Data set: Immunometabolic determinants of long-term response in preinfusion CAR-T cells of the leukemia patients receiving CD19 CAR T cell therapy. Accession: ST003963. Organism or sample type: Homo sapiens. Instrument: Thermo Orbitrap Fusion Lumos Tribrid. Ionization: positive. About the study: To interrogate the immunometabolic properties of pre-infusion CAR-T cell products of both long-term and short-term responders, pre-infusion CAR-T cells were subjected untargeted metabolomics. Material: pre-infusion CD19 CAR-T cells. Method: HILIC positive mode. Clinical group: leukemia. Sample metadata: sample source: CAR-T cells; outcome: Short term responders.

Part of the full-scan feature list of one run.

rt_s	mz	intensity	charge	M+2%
346	158.002	1.4e5	-	-
346	343.147	1.3e5	-	-
346	437.177	9.7e4	-	-
346	216.055	9.6e4	-	-
348	302.146	2.1e5	-	-
348	112.050	1.0e6	1	-
349	131.118	7.9e5	-	-
349	392.246	2.1e5	-	-
349	581.886	1.5e5	-	-
349	713.067	1.3e5	-	-
349	715.063	1.1e5	-	-
349	209.013	1.0e5	-	-
349	244.093	5.5e5	1	-
350	130.159	9.1e5	-	-
350	112.050	8.6e5	1	-
350	104.107	8.6e5	-	-
350	266.075	5.7e5	1	-
350	352.215	1.3e5	-	-
350	121.084	4.3e5	-	-
350	97.076	3.9e5	-	-
350	124.052	3.5e5	-	-
350	191.049	2.3e5	-	-
350	210.100	1.3e5	-	-
351	235.013	1.0e5	-	-
351	232.154	9.3e4	-	-
352	200.968	1.1e5	-	-
352	214.984	1.1e5	-	-
352	114.102	3.0e5	-	-
353	197.128	1.3e5	-	-
353	506.216	9.9e4	-	-
353	97.076	4.2e5	1	-
353	81.045	3.1e5	-	-
354	101.071	8.7e5	1	-
354	130.159	8.7e5	-	-
354	230.916	1.2e5	-	-
354	83.060	5.9e5	-	-
354	71.060	2.5e5	-	-
354	140.118	1.1e5	-	-
355	118.123	3.1e5	-	-
356	503.908	1.5e5	1	-
356	581.885	9.4e4	-	-
357	122.087	1.1e6	-	-
357	122.081	3.1e5	-	-
357	120.102	2.3e5	-	-
357	367.094	1.4e5	-	-
357	103.087	1.1e6	-	-
357	115.087	6.3e5	-	-
357	208.934	1.5e5	-	-
358	131.118	7.3e5	-	-
358	122.096	7.2e5	-	-
358	132.052	4.5e5	-	-
358	87.092	3.9e5	-	-
358	96.044	3.0e5	-	-
358	116.082	1.1e5	-	-
358	258.986	1.3e5	-	-
359	108.052	5.5e5	-	-
359	105.061	2.8e5	-	-
359	113.071	2.5e5	-	-
359	98.071	1.8e5	-	-
360	89.035	3.3e5	-	-
360	144.982	1.0e5	-	-
361	101.071	8.1e5	-	-
361	395.196	5.9e5	1	-
361	87.092	3.6e5	-	-
361	310.979	2.7e5	-	-
361	422.196	2.8e5	-	-
361	413.069	1.6e5	-	-
361	466.233	1.2e5	-	-
361	457.077	1.2e5	-	-
362	121.079	5.3e5	-	-
362	168.086	4.9e5	-	-
362	121.080	4.7e5	-	-
362	188.071	3.3e5	-	-
362	391.087	1.8e5	-	-
362	245.067	1.4e5	-	-
362	186.993	1.3e5	-	-
362	271.009	1.0e5	-	-
362	137.059	1.0e5	-	-
362	425.069	9.7e4	-	-
362	92.057	6.6e5	-	-
362	337.143	5.7e5	1	-
362	393.101	2.8e5	-	-
362	205.097	2.5e5	-	-
362	91.054	1.9e5	-	-
362	189.072	1.9e5	-	-
362	249.080	1.5e5	-	-
362	293.057	1.4e5	-	-
362	537.201	1.1e5	-	-
362	348.979	1.1e5	-	-
362	199.108	1.0e5	-	-
362	158.118	9.2e4	-	-
363	108.052	9.0e5	1	-
363	122.096	8.4e5	-	-
363	336.049	6.1e5	1	-
363	83.060	5.6e5	-	-
363	95.060	3.2e5	-	-
363	435.179	1.1e5	-	-
364	408.180	4.3e5	1	-
364	265.058	3.5e5	-	-
364	96.044	3.2e5	-	-
